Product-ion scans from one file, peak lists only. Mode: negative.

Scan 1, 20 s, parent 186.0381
72.0089 = 17, 74.0245 = 6, 118.0511 = 100

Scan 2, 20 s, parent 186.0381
72.0088 = 16, 74.0245 = 6, 118.0511 = 100

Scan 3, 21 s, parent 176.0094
176.0094 = 100

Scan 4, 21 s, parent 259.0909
72.0089 = 10, 118.0510 = 100, 259.0913 = 32

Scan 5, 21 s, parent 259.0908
72.0088 = 10, 74.0244 = 4, 118.0511 = 100, 259.0911 = 32

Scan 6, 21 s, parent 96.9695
96.9602 = 39, 96.9695 = 100, 97.0044 = 2

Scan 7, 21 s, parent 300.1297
300.1297 = 100

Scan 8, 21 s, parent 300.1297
72.0089 = 8, 118.0511 = 100

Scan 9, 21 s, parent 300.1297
117.0194 = 100, 118.0511 = 100

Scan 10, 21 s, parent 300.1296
72.0089 = 8, 118.0511 = 100

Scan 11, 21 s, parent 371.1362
207.0681 = 8, 371.1370 = 100

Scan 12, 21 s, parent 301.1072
118.0509 = 100, 168.0335 = 10, 217.0482 = 10
